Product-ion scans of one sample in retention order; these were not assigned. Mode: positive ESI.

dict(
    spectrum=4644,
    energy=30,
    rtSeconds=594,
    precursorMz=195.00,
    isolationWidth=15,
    mzs=[55.0551, 57.0706, 67.0549, 69.0705, 74.0970, 81.0704, 83.0860, 89.0601, 93.0369, 93.0703, 95.0859, 100.0759, 107.0857, 109.1013, 111.1171, 119.0855, 121.1013, 132.1017, 139.1115, 156.9983, 163.9772, 172.9931, 185.0293, 187.0087, 188.0090, 191.1423, 194.1165, 195.1743],
    intensities=[11, 16, 9, 23, 28, 15, 9, 10, 8, 8, 19, 9, 11, 12, 13, 8, 13, 14, 19, 52, 9, 24, 10, 100, 12, 9, 9, 14]
)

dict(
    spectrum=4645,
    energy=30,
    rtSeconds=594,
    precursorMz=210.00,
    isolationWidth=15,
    mzs=[57.0706, 80.9484, 81.0704, 95.0495, 95.0859, 141.0004, 149.0232, 156.9984, 158.0270, 160.9166, 163.9769, 171.0137, 172.0138, 174.9324, 175.9038, 177.9565, 186.9687, 187.0086, 188.9481, 191.9717, 192.9608, 200.9510, 201.0244, 202.0242, 202.9636, 203.0191, 209.1165, 209.1534],
    intensities=[5, 8, 4, 5, 4, 7, 6, 8, 4, 27, 5, 34, 4, 12, 10, 6, 32, 17, 12, 5, 5, 4, 55, 6, 100, 4, 6, 4]
)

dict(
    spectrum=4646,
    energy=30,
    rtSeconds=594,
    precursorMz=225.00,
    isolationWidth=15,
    mzs=[51.9408, 57.0706, 69.0706, 79.0549, 81.0704, 90.9771, 93.0703, 95.0496, 95.0860, 105.0700, 109.1014, 121.0648, 121.1013, 123.0802, 141.0002, 165.0545, 171.0138, 185.0293, 186.0291, 187.0090, 192.9620, 201.0242, 215.0399, 216.0402, 217.0192, 219.0448, 223.0751, 224.1280],
    intensities=[12, 14, 12, 9, 13, 97, 20, 16, 15, 9, 9, 10, 10, 8, 14, 15, 27, 76, 8, 24, 12, 38, 100, 14, 16, 9, 15, 30]
)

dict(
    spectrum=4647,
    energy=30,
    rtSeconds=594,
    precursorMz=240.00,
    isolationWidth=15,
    mzs=[51.9407, 57.0706, 58.0659, 69.0706, 71.0862, 73.0475, 81.0704, 83.0861, 89.0603, 91.0582, 93.0372, 95.0860, 107.0529, 109.1014, 171.0136, 201.0244, 215.0398, 218.8683, 220.8836, 223.0634, 226.8935, 231.0348, 235.0109, 235.1685, 237.0790, 237.1466, 238.0797, 239.0773],
    intensities=[7, 22, 7, 9, 8, 7, 12, 8, 8, 15, 8, 11, 8, 7, 9, 26, 7, 10, 8, 25, 17, 26, 8, 8, 100, 11, 22, 9]
)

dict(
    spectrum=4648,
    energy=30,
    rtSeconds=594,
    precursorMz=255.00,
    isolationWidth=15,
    mzs=[51.9407, 57.0707, 67.0549, 69.0705, 71.0863, 80.9484, 81.0704, 83.0860, 90.9771, 93.0371, 93.0701, 95.0859, 98.9844, 107.0857, 109.1013, 121.1014, 185.0298, 209.1172, 215.0401, 218.8681, 219.8731, 220.8853, 236.8783, 245.0504, 249.1844, 250.1877, 251.1260, 253.1407],
    intensities=[35, 47, 19, 29, 22, 23, 30, 25, 32, 21, 16, 37, 24, 17, 26, 19, 36, 22, 56, 44, 17, 16, 17, 59, 100, 21, 28, 18]
)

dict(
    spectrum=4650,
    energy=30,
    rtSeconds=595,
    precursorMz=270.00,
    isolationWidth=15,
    mzs=[51.9407, 55.0550, 57.0707, 67.0549, 67.9355, 69.0705, 70.0657, 71.0862, 72.9377, 81.0704, 83.0861, 85.1017, 88.0761, 90.9771, 95.0859, 97.1012, 102.9484, 106.0866, 109.1014, 123.0805, 203.8818, 208.8833, 218.8682, 219.8749, 220.8843, 236.8785, 256.2635, 267.1201],
    intensities=[65, 24, 80, 22, 25, 28, 26, 43, 19, 33, 32, 19, 48, 17, 45, 15, 18, 26, 35, 15, 15, 20, 100, 37, 78, 34, 21, 18]
)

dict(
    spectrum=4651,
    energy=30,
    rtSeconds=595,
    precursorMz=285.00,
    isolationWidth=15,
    mzs=[51.9407, 57.0707, 67.0549, 67.9355, 69.0705, 71.0861, 72.9377, 81.0704, 83.0860, 84.9381, 88.0763, 95.0859, 102.9484, 109.1014, 131.9509, 149.0233, 208.8833, 218.8684, 219.8729, 220.8840, 221.8842, 226.8938, 236.8783, 248.8784, 281.2948, 282.2780, 283.2623, 284.2943],
    intensities=[33, 28, 15, 20, 21, 16, 19, 24, 20, 18, 16, 27, 46, 18, 17, 18, 35, 69, 19, 100, 21, 22, 27, 17, 17, 48, 17, 33]
)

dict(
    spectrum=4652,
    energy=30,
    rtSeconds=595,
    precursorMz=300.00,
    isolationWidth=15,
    mzs=[51.9406, 57.0706, 64.9780, 67.0549, 69.0705, 71.0862, 80.0500, 80.9483, 81.0534, 81.0703, 83.0860, 85.1016, 90.9772, 93.0369, 93.0702, 95.0861, 109.1012, 121.1009, 208.8836, 218.8684, 219.8721, 220.8848, 226.8933, 236.8782, 254.8880, 268.9044, 282.2791, 295.1150],
    intensities=[4, 23, 2, 2, 4, 9, 100, 3, 4, 4, 2, 4, 8, 3, 2, 5, 3, 3, 4, 15, 3, 7, 4, 4, 4, 3, 2, 2]
)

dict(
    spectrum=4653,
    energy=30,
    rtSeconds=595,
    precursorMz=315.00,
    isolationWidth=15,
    mzs=[57.0707, 67.0549, 69.0704, 71.0861, 75.0266, 77.0423, 80.9484, 81.0704, 83.0859, 85.1017, 86.0969, 91.0579, 93.0370, 95.0859, 97.1016, 109.1014, 209.1170, 216.8913, 218.8688, 220.8843, 225.0420, 237.1118, 308.2001, 309.2030, 310.3090, 311.0977, 313.2733, 314.2772],
    intensities=[61, 13, 21, 32, 18, 31, 14, 23, 19, 19, 23, 47, 50, 26, 16, 14, 36, 12, 23, 20, 13, 30, 12, 42, 19, 22, 100, 21]
)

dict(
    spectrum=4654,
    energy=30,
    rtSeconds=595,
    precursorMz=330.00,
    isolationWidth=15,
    mzs=[57.0707, 69.0705, 71.0862, 75.0267, 77.0423, 80.9483, 81.0703, 83.0861, 93.0370, 94.0360, 95.0338, 95.0608, 95.0857, 97.1015, 98.9844, 111.0472, 115.0578, 121.0397, 164.0811, 218.8681, 313.2739, 325.2918, 326.2944, 327.0784, 327.2947, 328.3384, 330.1273, 330.3358],
    intensities=[5, 4, 4, 30, 3, 3, 5, 3, 100, 6, 4, 23, 5, 2, 4, 3, 3, 9, 4, 6, 3, 44, 13, 4, 3, 2, 3, 4]
)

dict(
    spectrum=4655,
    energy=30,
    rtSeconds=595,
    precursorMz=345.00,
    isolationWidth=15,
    mzs=[55.0550, 57.0706, 59.0320, 61.0112, 67.0549, 69.0705, 71.0862, 73.0475, 75.0267, 77.0423, 79.0215, 81.0704, 83.0860, 85.1018, 91.0578, 93.0370, 95.0858, 97.1015, 105.0733, 111.1169, 119.0888, 133.1041, 329.3230, 330.3260, 341.3051, 342.2642, 342.3088, 343.3398],
    intensities=[9, 26, 14, 16, 8, 15, 17, 12, 30, 62, 18, 9, 14, 10, 73, 97, 11, 13, 27, 8, 10, 8, 100, 26, 37, 7, 8, 13]
)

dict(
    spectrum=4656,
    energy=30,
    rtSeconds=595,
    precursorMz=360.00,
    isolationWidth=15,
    mzs=[55.0549, 57.0706, 67.0549, 69.0705, 71.0862, 75.0267, 80.9484, 81.0704, 83.0861, 85.1015, 90.9771, 93.0370, 95.0859, 97.1015, 107.0524, 109.1013, 123.1169, 158.9636, 226.9512, 267.2681, 323.2761, 324.2793, 341.3055, 345.3188, 353.2656, 354.2689, 355.2751, 358.3674],
    intensities=[10, 27, 11, 14, 17, 20, 14, 16, 14, 12, 36, 78, 21, 11, 19, 18, 7, 16, 13, 10, 23, 7, 20, 9, 100, 29, 7, 10]
)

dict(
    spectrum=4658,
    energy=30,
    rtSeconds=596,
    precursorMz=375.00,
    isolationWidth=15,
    mzs=[51.9407, 55.0549, 57.0706, 64.9779, 67.0547, 69.0704, 71.0860, 75.0265, 80.9483, 81.0703, 82.9453, 83.0859, 88.0758, 89.0600, 90.9772, 91.0579, 93.0371, 95.0857, 109.1012, 123.1165, 135.1171, 137.1327, 167.0553, 195.1228, 355.0697, 357.3547, 368.3368, 368.4245],
    intensities=[21, 28, 49, 26, 28, 36, 34, 30, 70, 34, 23, 24, 21, 22, 47, 57, 100, 46, 33, 18, 19, 17, 20, 29, 17, 23, 21, 19]
)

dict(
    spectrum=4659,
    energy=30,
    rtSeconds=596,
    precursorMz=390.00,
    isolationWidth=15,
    mzs=[51.9408, 55.0550, 57.0707, 64.9781, 67.0548, 69.0706, 71.0862, 80.9484, 81.0704, 82.9454, 83.0859, 89.0601, 90.9772, 93.0370, 95.0860, 97.0650, 107.0526, 109.1013, 123.1162, 133.0861, 149.0234, 150.0264, 167.0334, 195.1226, 197.2011, 377.3546, 383.3016, 385.2925],
    intensities=[10, 9, 26, 20, 12, 20, 26, 27, 14, 10, 13, 25, 19, 16, 17, 9, 16, 20, 9, 11, 100, 11, 23, 20, 47, 22, 8, 11]
)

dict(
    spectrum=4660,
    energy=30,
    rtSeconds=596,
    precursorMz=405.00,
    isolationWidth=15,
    mzs=[51.9407, 57.0707, 64.9781, 69.0704, 70.0658, 80.9484, 81.0704, 82.9454, 83.0860, 89.0601, 90.9771, 93.0371, 95.0860, 100.0760, 100.1124, 107.0525, 109.1014, 133.0860, 143.1180, 147.0656, 171.1490, 195.1226, 216.9227, 399.3020, 399.3541, 400.3499, 404.1549, 405.1593],
    intensities=[31, 40, 26, 24, 19, 100, 30, 20, 24, 30, 37, 40, 45, 20, 62, 80, 27, 24, 49, 18, 52, 28, 24, 53, 49, 27, 79, 18]
)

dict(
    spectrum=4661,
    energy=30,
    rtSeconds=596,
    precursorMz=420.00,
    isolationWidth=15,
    mzs=[55.0551, 57.0707, 64.9781, 69.0705, 71.0862, 80.9484, 82.9455, 85.1018, 89.0602, 90.9771, 93.0371, 95.0859, 107.0526, 109.1013, 119.0857, 120.0888, 123.0416, 127.1483, 133.0855, 149.0232, 171.0137, 185.0295, 237.0793, 239.1481, 413.2654, 413.3251, 414.2704, 417.3423],
    intensities=[9, 45, 16, 11, 74, 40, 12, 43, 22, 24, 20, 12, 13, 14, 100, 9, 9, 16, 9, 70, 14, 14, 35, 20, 25, 11, 10, 14]
)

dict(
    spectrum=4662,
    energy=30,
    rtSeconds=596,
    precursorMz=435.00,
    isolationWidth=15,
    mzs=[51.9407, 57.0706, 59.0612, 64.9781, 69.0705, 71.0863, 80.9484, 81.0706, 82.9454, 83.0860, 85.1016, 89.0603, 90.9771, 93.0372, 95.0859, 107.0523, 109.1015, 133.0863, 158.9640, 185.0294, 199.0450, 219.8756, 226.9516, 237.0794, 239.1485, 313.2723, 321.8161, 429.3185],
    intensities=[16, 32, 19, 41, 22, 16, 72, 16, 27, 15, 14, 66, 100, 15, 32, 17, 21, 32, 39, 26, 16, 18, 19, 41, 68, 14, 16, 39]
)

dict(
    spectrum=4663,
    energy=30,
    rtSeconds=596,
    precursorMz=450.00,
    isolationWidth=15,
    mzs=[51.9408, 57.0707, 59.0612, 64.9782, 80.9483, 81.0702, 82.9455, 83.0860, 89.0601, 90.9772, 91.0578, 93.0369, 95.0859, 97.1014, 98.0602, 109.1015, 133.0859, 149.0228, 165.0911, 185.0296, 239.1493, 321.0751, 428.1339, 429.1360, 443.3362, 444.3345, 445.1615, 446.1597],
    intensities=[16, 28, 32, 39, 54, 14, 16, 13, 46, 27, 21, 19, 25, 17, 14, 18, 16, 34, 14, 18, 40, 13, 100, 32, 47, 17, 63, 21]
)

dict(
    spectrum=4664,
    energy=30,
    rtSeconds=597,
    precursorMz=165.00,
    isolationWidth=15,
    mzs=[51.9400, 67.9348, 72.0443, 72.9370, 81.0704, 89.0715, 90.9481, 90.9771, 96.9379, 104.9636, 107.0858, 109.0650, 114.9483, 116.9663, 119.9510, 122.9739, 123.0806, 130.9816, 132.9586, 134.0724, 146.9745, 157.0177, 158.0168, 158.1538, 159.0128, 163.0389, 163.1116, 163.9768],
    intensities=[21, 15, 15, 14, 13, 20, 23, 15, 16, 27, 16, 24, 16, 17, 26, 26, 18, 16, 55, 18, 15, 38, 33, 18, 17, 19, 100, 16]
)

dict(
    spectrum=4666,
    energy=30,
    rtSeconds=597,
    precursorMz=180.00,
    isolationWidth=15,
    mzs=[51.9408, 67.9355, 73.0290, 80.9455, 81.0704, 83.9303, 95.0859, 102.9483, 114.9485, 116.9664, 119.9511, 123.0806, 130.9818, 132.1017, 132.9588, 137.0958, 144.9974, 149.0233, 156.9975, 159.0130, 160.0138, 161.0094, 163.9769, 171.0137, 172.9930, 173.0783, 177.9561, 178.1081],
    intensities=[19, 11, 8, 9, 8, 9, 9, 14, 9, 37, 20, 13, 31, 10, 26, 8, 18, 8, 10, 100, 13, 14, 21, 8, 11, 8, 18, 9]
)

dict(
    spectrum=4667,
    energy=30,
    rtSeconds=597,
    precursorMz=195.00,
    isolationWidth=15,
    mzs=[55.0550, 57.0707, 69.0705, 74.0971, 81.0704, 83.0860, 89.0602, 93.0370, 93.0704, 95.0859, 100.0760, 107.0859, 109.1014, 111.1170, 119.0857, 121.1011, 123.0806, 132.1019, 137.0960, 139.1116, 156.9982, 172.9932, 185.0294, 187.0087, 188.0087, 191.1427, 194.1165, 195.1745],
    intensities=[9, 17, 24, 28, 14, 11, 14, 9, 9, 16, 9, 9, 11, 12, 9, 11, 9, 12, 9, 21, 46, 23, 10, 100, 11, 11, 9, 12]
)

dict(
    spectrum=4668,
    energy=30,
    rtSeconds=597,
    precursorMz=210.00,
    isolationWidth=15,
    mzs=[57.0707, 80.9484, 95.0495, 95.0860, 109.1013, 141.0005, 149.0232, 156.9983, 158.0268, 160.9166, 163.9773, 171.0138, 172.0133, 174.9324, 175.9036, 177.9563, 186.9687, 187.0085, 188.9479, 191.9718, 192.9612, 200.9511, 201.0244, 202.0245, 202.9636, 203.0218, 209.1161, 209.1535],
    intensities=[6, 8, 5, 5, 4, 6, 7, 6, 4, 24, 4, 33, 4, 10, 9, 7, 35, 17, 13, 5, 4, 4, 52, 7, 100, 4, 5, 5]
)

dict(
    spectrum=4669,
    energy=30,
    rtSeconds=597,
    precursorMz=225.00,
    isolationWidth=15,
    mzs=[51.9407, 53.0393, 57.0706, 69.0705, 79.0549, 81.0704, 83.0861, 90.9771, 93.0702, 95.0496, 95.0859, 109.1011, 121.0648, 121.1011, 123.0804, 141.0002, 165.0544, 171.0137, 185.0294, 187.0088, 192.9623, 201.0242, 215.0399, 216.0410, 217.0193, 219.0453, 223.0753, 224.1280],
    intensities=[9, 10, 15, 12, 9, 12, 8, 54, 21, 17, 13, 8, 9, 10, 10, 16, 15, 26, 68, 22, 8, 33, 100, 12, 18, 10, 11, 32]
)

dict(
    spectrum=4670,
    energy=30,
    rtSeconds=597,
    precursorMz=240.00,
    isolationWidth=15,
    mzs=[51.9407, 57.0706, 58.0659, 67.0549, 69.0705, 73.0474, 81.0705, 83.0860, 91.0581, 93.0371, 95.0859, 107.0528, 109.1014, 121.1015, 171.0138, 201.0244, 208.8829, 218.8685, 220.8847, 223.0634, 226.8931, 231.0347, 235.0104, 235.1686, 237.0790, 237.1465, 238.0802, 239.0735],
    intensities=[9, 21, 7, 9, 8, 7, 12, 8, 17, 7, 12, 8, 8, 7, 12, 28, 7, 10, 7, 28, 17, 26, 9, 9, 100, 12, 22, 10]
)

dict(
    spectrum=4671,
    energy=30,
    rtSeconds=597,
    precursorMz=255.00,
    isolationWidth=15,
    mzs=[51.9407, 55.0550, 57.0707, 67.0549, 69.0706, 71.0862, 80.9485, 81.0704, 83.0861, 90.9772, 93.0370, 95.0861, 98.9844, 107.0856, 109.1016, 123.0806, 185.0294, 201.0242, 209.1170, 215.0400, 218.8680, 220.8835, 233.1534, 245.0499, 249.1844, 250.1883, 251.1254, 253.1418],
    intensities=[41, 19, 51, 21, 31, 18, 21, 30, 20, 35, 18, 39, 25, 15, 26, 17, 31, 15, 20, 53, 48, 15, 18, 55, 100, 26, 28, 25]
)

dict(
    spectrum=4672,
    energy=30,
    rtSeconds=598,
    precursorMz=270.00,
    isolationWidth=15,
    mzs=[51.9407, 55.0550, 57.0706, 67.0548, 67.9356, 69.0705, 70.0658, 71.0862, 72.9378, 81.0704, 83.0860, 85.1016, 88.0762, 90.9770, 95.0859, 97.1016, 102.9485, 106.0866, 109.1015, 121.1013, 123.1167, 208.8828, 218.8681, 219.8742, 220.8845, 236.8783, 256.2630, 267.1202],
    intensities=[66, 20, 71, 19, 32, 33, 27, 43, 15, 33, 29, 24, 45, 19, 49, 18, 19, 23, 32, 18, 17, 23, 100, 37, 87, 31, 16, 15]
)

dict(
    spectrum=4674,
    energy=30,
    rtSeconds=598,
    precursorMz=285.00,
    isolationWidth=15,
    mzs=[51.9407, 55.0550, 55.9351, 57.0706, 67.9355, 69.0705, 71.0863, 72.9377, 81.0704, 83.0860, 84.9382, 95.0858, 97.1015, 102.9484, 109.1014, 149.0235, 208.8833, 218.8683, 219.8722, 220.8841, 221.8840, 226.8940, 236.8780, 248.8779, 281.2949, 282.2773, 283.2590, 284.2950],
    intensities=[34, 16, 15, 30, 20, 25, 15, 17, 23, 18, 16, 28, 16, 46, 16, 17, 36, 67, 20, 100, 21, 20, 22, 15, 19, 48, 20, 36]
)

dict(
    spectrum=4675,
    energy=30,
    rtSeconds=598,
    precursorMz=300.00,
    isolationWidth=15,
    mzs=[51.9407, 55.0549, 57.0706, 67.0548, 69.0704, 71.0862, 80.0500, 80.9482, 81.0533, 81.0705, 83.0860, 85.1016, 90.9772, 93.0370, 95.0857, 97.1015, 109.1013, 208.8828, 218.8682, 219.8715, 220.8848, 221.8841, 226.8932, 236.8781, 254.8886, 268.9042, 295.1520, 295.1847],
    intensities=[5, 4, 20, 2, 6, 9, 100, 3, 6, 3, 3, 5, 6, 4, 4, 3, 4, 4, 17, 4, 9, 4, 5, 6, 4, 4, 3, 2]
)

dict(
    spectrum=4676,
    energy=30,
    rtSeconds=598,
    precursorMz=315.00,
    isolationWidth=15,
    mzs=[55.0550, 57.0343, 57.0706, 67.0549, 69.0705, 71.0862, 75.0267, 77.0423, 80.9485, 81.0703, 83.0860, 85.1016, 86.0969, 91.0580, 93.0370, 95.0859, 97.1017, 109.1014, 209.1171, 218.8686, 220.8846, 237.1117, 309.2032, 310.3087, 311.0986, 313.2733, 314.2773, 315.1564],
    intensities=[13, 15, 67, 18, 25, 38, 15, 31, 14, 22, 25, 25, 26, 50, 58, 30, 16, 18, 40, 27, 19, 34, 45, 16, 25, 100, 21, 14]
)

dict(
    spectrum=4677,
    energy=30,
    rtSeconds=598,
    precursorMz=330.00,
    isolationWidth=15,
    mzs=[55.0550, 57.0706, 69.0706, 71.0862, 75.0267, 77.0422, 80.9484, 81.0704, 83.0861, 93.0371, 94.0359, 95.0339, 95.0608, 95.0859, 97.1016, 98.9845, 109.1011, 121.0398, 164.0817, 218.8679, 313.2746, 325.2917, 326.2953, 327.0753, 327.2921, 328.3378, 330.1260, 330.3368],
    intensities=[2, 5, 4, 4, 28, 3, 4, 4, 3, 100, 4, 3, 19, 5, 3, 5, 3, 10, 3, 5, 3, 42, 11, 4, 3, 3, 3, 4]
)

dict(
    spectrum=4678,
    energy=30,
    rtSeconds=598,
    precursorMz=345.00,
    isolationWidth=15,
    mzs=[57.0706, 59.0319, 61.0111, 67.0549, 69.0705, 71.0862, 73.0475, 75.0267, 77.0423, 79.0215, 81.0703, 83.0860, 85.1016, 91.0578, 93.0370, 95.0860, 97.1015, 105.0733, 111.1169, 115.0327, 119.0889, 133.1042, 329.3230, 330.3257, 331.3249, 341.3049, 342.3084, 343.3400],
    intensities=[23, 15, 19, 8, 12, 20, 16, 33, 66, 17, 12, 13, 11, 65, 97, 9, 14, 25, 9, 7, 10, 7, 100, 31, 8, 37, 8, 10]
)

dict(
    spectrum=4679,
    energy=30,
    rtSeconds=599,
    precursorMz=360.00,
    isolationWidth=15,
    mzs=[51.9406, 55.0549, 57.0707, 67.0550, 69.0705, 71.0862, 75.0267, 80.9482, 81.0703, 83.0859, 85.1015, 90.9773, 91.0577, 93.0370, 95.0858, 97.1016, 107.0526, 109.1015, 226.9508, 266.9822, 267.2673, 323.2767, 324.2783, 341.3042, 353.2655, 354.2689, 355.2774, 358.3680],
    intensities=[5, 8, 23, 10, 12, 18, 17, 8, 21, 9, 9, 15, 7, 70, 22, 12, 25, 13, 6, 9, 9, 26, 7, 18, 100, 34, 9, 10]
)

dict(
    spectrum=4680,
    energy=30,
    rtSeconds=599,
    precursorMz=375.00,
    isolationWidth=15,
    mzs=[55.0549, 57.0705, 64.9779, 67.0547, 69.0703, 71.0861, 75.0266, 77.0420, 80.9484, 81.0703, 83.0858, 89.0603, 90.9769, 91.0581, 93.0370, 95.0856, 97.0647, 97.1012, 107.0522, 107.0852, 109.1012, 123.1165, 167.0549, 195.1224, 216.9789, 355.0694, 357.3529, 368.3319],
    intensities=[29, 33, 39, 23, 37, 25, 51, 21, 74, 46, 33, 24, 42, 51, 100, 34, 20, 19, 26, 16, 39, 16, 29, 33, 18, 24, 23, 33]
)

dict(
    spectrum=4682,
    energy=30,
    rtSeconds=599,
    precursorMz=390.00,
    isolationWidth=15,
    mzs=[55.0550, 57.0707, 64.9781, 67.0550, 69.0706, 71.0861, 80.9484, 81.0704, 82.9453, 83.0860, 89.0601, 90.9770, 93.0371, 95.0860, 97.0651, 97.1017, 107.0526, 107.0858, 109.1014, 121.1013, 133.0856, 149.0233, 167.0338, 195.1219, 197.2010, 198.1858, 377.3543, 385.2914],
    intensities=[14, 22, 14, 12, 14, 27, 28, 23, 11, 20, 25, 17, 15, 20, 10, 11, 15, 12, 15, 9, 10, 100, 18, 27, 46, 10, 19, 9]
)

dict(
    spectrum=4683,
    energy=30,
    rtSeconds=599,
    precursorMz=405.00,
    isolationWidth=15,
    mzs=[51.9408, 55.0550, 57.0706, 62.9824, 64.9781, 67.0549, 69.0707, 70.0658, 71.0862, 80.9483, 81.0704, 82.9454, 83.0860, 89.0601, 90.9771, 93.0369, 95.0860, 100.1126, 107.0526, 109.1013, 123.1170, 143.1180, 171.1493, 195.1221, 399.3005, 399.3530, 400.3495, 404.1523],
    intensities=[28, 24, 41, 24, 48, 25, 34, 31, 32, 100, 41, 26, 29, 53, 36, 48, 44, 57, 100, 52, 23, 61, 80, 32, 61, 56, 28, 59]
)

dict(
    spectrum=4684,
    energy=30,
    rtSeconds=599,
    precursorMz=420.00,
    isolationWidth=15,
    mzs=[51.9406, 57.0706, 59.0611, 64.9780, 69.0705, 71.0862, 75.0268, 80.9484, 81.0706, 85.1017, 89.0602, 90.9771, 93.0371, 95.0859, 107.0525, 109.1014, 119.0856, 127.1484, 133.0862, 149.0231, 171.0143, 185.0298, 237.0790, 239.1484, 413.2688, 413.3195, 414.2698, 417.3441],
    intensities=[9, 43, 8, 19, 14, 67, 10, 23, 9, 48, 25, 16, 20, 13, 14, 13, 100, 8, 9, 68, 8, 10, 34, 16, 18, 8, 9, 9]
)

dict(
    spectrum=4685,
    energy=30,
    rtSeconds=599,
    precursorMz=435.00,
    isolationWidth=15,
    mzs=[51.9408, 57.0707, 59.0611, 64.9781, 67.0552, 69.0706, 71.0862, 80.9484, 81.0703, 82.9454, 83.0861, 89.0602, 90.9771, 93.0371, 95.0859, 97.1016, 109.1016, 123.0417, 133.0857, 158.9643, 185.0294, 226.9512, 237.0793, 239.1483, 287.8105, 313.2721, 421.3506, 429.3181],
    intensities=[20, 36, 25, 56, 22, 38, 29, 100, 29, 41, 21, 82, 66, 24, 34, 24, 34, 19, 43, 23, 34, 64, 54, 72, 16, 19, 23, 38]
)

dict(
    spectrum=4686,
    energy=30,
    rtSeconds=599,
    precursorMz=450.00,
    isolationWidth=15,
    mzs=[57.0707, 59.0611, 64.9781, 69.0705, 71.0861, 80.9484, 81.0703, 83.0860, 85.1017, 89.0601, 90.9771, 91.0579, 93.0370, 95.0859, 98.0602, 107.0856, 123.0415, 133.0859, 149.0235, 154.0496, 185.0298, 239.1482, 428.1339, 429.1374, 437.3100, 443.3371, 445.1583, 446.1607],
    intensities=[24, 19, 34, 15, 22, 40, 17, 14, 14, 41, 30, 14, 23, 19, 12, 13, 12, 20, 38, 19, 16, 30, 100, 25, 12, 44, 64, 16]
)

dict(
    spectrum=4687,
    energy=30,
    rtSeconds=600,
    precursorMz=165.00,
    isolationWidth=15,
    mzs=[51.9407, 67.9355, 72.0450, 72.9377, 81.0704, 89.0714, 90.9481, 96.9379, 104.9636, 107.0857, 109.0650, 114.9484, 116.9664, 119.9510, 122.9739, 123.0805, 130.9816, 132.9586, 134.0725, 137.0595, 146.9745, 157.0177, 158.0168, 158.1538, 159.0130, 163.0388, 163.1116, 163.9769],
    intensities=[27, 16, 16, 16, 14, 20, 25, 15, 27, 14, 25, 15, 18, 21, 23, 21, 17, 51, 18, 13, 14, 38, 31, 16, 16, 19, 100, 15]
)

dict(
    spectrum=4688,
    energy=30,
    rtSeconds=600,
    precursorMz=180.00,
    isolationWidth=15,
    mzs=[51.9407, 67.9355, 73.0290, 81.0704, 83.9303, 95.0858, 102.9484, 105.0338, 114.9484, 116.9663, 119.9510, 123.0804, 130.9818, 132.1017, 132.9588, 144.9972, 145.9667, 149.0230, 156.9976, 159.0130, 160.0134, 161.0092, 163.9769, 171.0137, 172.9931, 173.0784, 177.9562, 178.1080],
    intensities=[18, 11, 9, 8, 8, 11, 14, 8, 8, 35, 19, 12, 29, 9, 25, 18, 7, 9, 12, 100, 14, 12, 20, 8, 11, 9, 18, 11]
)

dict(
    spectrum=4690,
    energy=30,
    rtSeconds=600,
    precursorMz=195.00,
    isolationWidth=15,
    mzs=[55.0550, 57.0707, 69.0706, 74.0971, 81.0704, 83.0860, 89.0602, 93.0371, 93.0703, 95.0859, 100.0758, 107.0858, 109.1015, 111.1171, 121.1013, 123.0806, 132.1018, 135.1167, 137.0960, 139.1115, 156.9983, 172.9930, 187.0087, 188.0087, 191.1425, 193.1209, 194.1165, 195.1743],
    intensities=[8, 15, 22, 29, 12, 12, 11, 8, 8, 16, 8, 12, 9, 11, 10, 8, 13, 8, 8, 19, 48, 20, 100, 11, 10, 8, 9, 14]
)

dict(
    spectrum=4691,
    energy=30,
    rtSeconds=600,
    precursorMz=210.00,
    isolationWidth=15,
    mzs=[57.0706, 69.0705, 80.9483, 95.0495, 95.0859, 141.0001, 144.9217, 149.0232, 156.9982, 158.0267, 160.9165, 163.9770, 171.0137, 172.0132, 174.9323, 175.9035, 177.9563, 186.9687, 187.0085, 188.9480, 191.9717, 192.9612, 201.0243, 202.0242, 202.9635, 203.0188, 209.1164, 209.1533],
    intensities=[5, 4, 11, 4, 4, 8, 4, 7, 8, 4, 24, 5, 37, 4, 11, 9, 5, 33, 18, 13, 5, 6, 58, 6, 100, 4, 5, 4]
)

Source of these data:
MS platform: Thermo Q Exactive Orbitrap
Study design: Affinity purification of His-tagged E. coli essential enzymes and transcription factors overexpressed in E. coli, followed by LC-MS of co-purified endogenous small molecule ligands. Each bait protein was pulled down from cells grown in terrific broth, with standard mixes run for compound identification.
Sample: method: positive ion mode, C18 reversed phase; run type: standard; material: small molecule standard mixes; sample source: standards (STD); chromatography: Reversed phase; Thermo Hypersil GOLD aQ C18 (100 x 2.1mm,1.9um)
Title: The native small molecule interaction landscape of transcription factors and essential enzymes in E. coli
